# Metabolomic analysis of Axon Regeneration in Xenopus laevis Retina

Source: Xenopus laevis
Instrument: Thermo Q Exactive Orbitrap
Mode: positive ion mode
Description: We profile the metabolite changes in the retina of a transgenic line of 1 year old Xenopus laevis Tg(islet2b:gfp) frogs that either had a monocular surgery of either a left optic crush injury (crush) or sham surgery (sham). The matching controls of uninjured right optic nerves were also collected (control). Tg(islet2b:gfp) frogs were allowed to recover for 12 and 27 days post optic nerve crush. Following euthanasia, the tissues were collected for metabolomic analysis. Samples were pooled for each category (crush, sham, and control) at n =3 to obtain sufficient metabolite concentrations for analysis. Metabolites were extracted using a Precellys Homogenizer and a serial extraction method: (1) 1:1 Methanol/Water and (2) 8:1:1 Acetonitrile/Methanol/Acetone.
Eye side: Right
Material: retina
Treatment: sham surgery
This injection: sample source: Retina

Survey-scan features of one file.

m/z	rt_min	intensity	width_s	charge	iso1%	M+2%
659.3511	2.11	4.6e5	4	-	-	-
108.0809	2.11	4.6e5	6	-	-	-
405.0523	2.11	4.5e5	5	-	-	-
481.2601	2.11	4.5e5	4	-	-	-
144.1380	2.11	4.4e5	6	-	-	-
205.1907	2.11	4.4e5	7	-	-	-
376.3561	2.11	4.4e5	4	-	-	-
350.1658	2.11	4.4e5	4	-	-	-
280.1901	2.11	4.4e5	5	-	-	-
347.1298	2.11	4.4e5	5	-	-	-
763.3776	2.11	4.3e5	5	-	-	-
172.1692	2.11	4.3e5	7	-	-	-
148.0964	2.11	4.3e5	4	-	-	-
368.3512	2.11	4.2e5	7	-	-	-
121.0162	2.11	4.2e5	7	-	-	-
460.3103	2.11	4.1e5	5	-	-	-
291.2154	2.11	4.1e5	7	-	-	-
94.0655	2.11	4.1e5	9	-	-	-
120.0807	2.11	4.0e5	7	-	-	-
340.2568	2.11	4.0e5	4	-	-	-
193.1331	2.11	4.0e5	5	-	-	-
81.9883	2.11	3.9e5	8	-	-	-
116.1435	2.11	3.9e5	5	-	-	-
594.3747	2.11	3.9e5	4	-	-	-
389.2498	2.11	3.9e5	7	-	-	-
129.1021	2.11	3.8e5	4	-	-	-
465.2601	2.11	3.8e5	7	-	-	-
280.2992	2.11	3.8e5	7	-	-	-
254.2834	2.11	3.8e5	6	-	-	-
729.4170	2.11	3.7e5	5	-	-	-
186.1849	2.11	3.7e5	8	-	-	-
340.3929	2.11	3.7e5	6	-	-	-
340.3201	2.11	3.6e5	5	-	-	-
773.4428	2.11	3.6e5	5	-	-	-
552.3459	2.11	3.6e5	7	-	-	-
425.2859	2.11	3.5e5	5	-	-	-
550.6267	2.11	3.5e5	6	-	-	-
796.5396	2.11	3.4e5	5	-	-	-
479.0941	2.11	3.4e5	7	-	-	-
130.1225	2.11	3.4e5	5	-	-	-
278.2319	2.11	3.4e5	6	-	-	-
807.4037	2.11	3.4e5	5	-	-	-
181.1694	2.11	3.3e5	5	-	-	-
414.3356	2.11	3.3e5	7	-	-	-
138.0659	2.11	3.3e5	4	-	-	-
439.2211	2.11	3.2e5	5	-	-	-
110.0714	2.11	3.2e5	4	-	-	-
286.3096	2.11	3.2e5	6	-	-	-
499.2211	2.11	3.2e5	5	-	-	-
354.2837	2.11	3.2e5	4	-	-	-
212.2004	2.11	3.1e5	8	-	-	-
200.2004	2.11	3.1e5	4	-	-	-
615.3249	2.11	3.1e5	4	-	-	-
277.0768	2.11	3.1e5	6	-	-	-
511.0845	2.11	3.0e5	6	-	-	-
272.2940	2.11	3.0e5	5	-	-	-
136.1119	2.11	2.9e5	8	-	-	-
193.1809	2.11	2.9e5	5	-	-	-
159.1124	2.11	2.8e5	7	-	-	-
162.1274	2.11	2.8e5	6	-	-	-
230.2473	2.11	2.8e5	5	-	-	-
73.0765	2.11	2.8e5	7	-	-	-
185.1589	2.11	2.8e5	5	-	-	-
200.2368	2.11	2.8e5	8	-	-	-
174.1849	2.11	2.7e5	7	-	-	-
316.3201	2.11	2.7e5	4	-	-	-
329.3152	2.11	2.7e5	5	-	-	-
361.1455	2.11	2.7e5	8	-	-	-
99.0919	2.11	2.7e5	7	-	-	-
90.9770	2.11	2.6e5	4	-	-	-
604.4396	2.11	2.6e5	4	-	-	-
405.2601	2.11	2.6e5	5	-	-	-
394.3224	2.11	2.6e5	8	-	-	-
252.1434	2.11	2.6e5	6	-	-	-
504.3361	2.11	2.6e5	6	-	-	-
134.0961	2.11	2.5e5	5	-	-	-
391.1922	2.11	2.5e5	9	-	-	-
336.3097	2.11	2.5e5	4	-	-	-
525.2865	2.11	2.5e5	5	-	-	-
128.1433	2.11	2.5e5	8	-	-	-
208.1692	2.11	2.4e5	8	-	-	-
128.1180	2.11	2.4e5	7	-	-	-
276.2680	2.11	2.4e5	7	-	-	-
126.1276	2.11	2.3e5	7	-	-	-
242.2471	2.11	2.3e5	7	-	-	-
703.3771	2.11	2.3e5	6	-	-	-
138.0911	2.11	2.3e5	5	-	-	-
460.2747	2.11	2.3e5	5	-	-	-
557.1772	2.11	2.2e5	4	-	-	-
124.0756	2.11	2.2e5	7	-	-	-
545.2439	2.11	2.2e5	7	-	-	-
164.1431	2.11	2.2e5	8	-	-	-
148.1329	2.11	2.1e5	8	-	-	-
117.1023	2.11	2.1e5	8	-	-	-
169.1695	2.11	2.1e5	4	-	-	-
342.2113	2.11	2.1e5	7	-	-	-
669.4164	2.11	2.1e5	6	-	-	-
183.1488	2.11	2.1e5	7	-	-	-
386.2371	2.11	2.0e5	8	-	-	-
351.1691	2.11	2.0e5	4	-	-	-
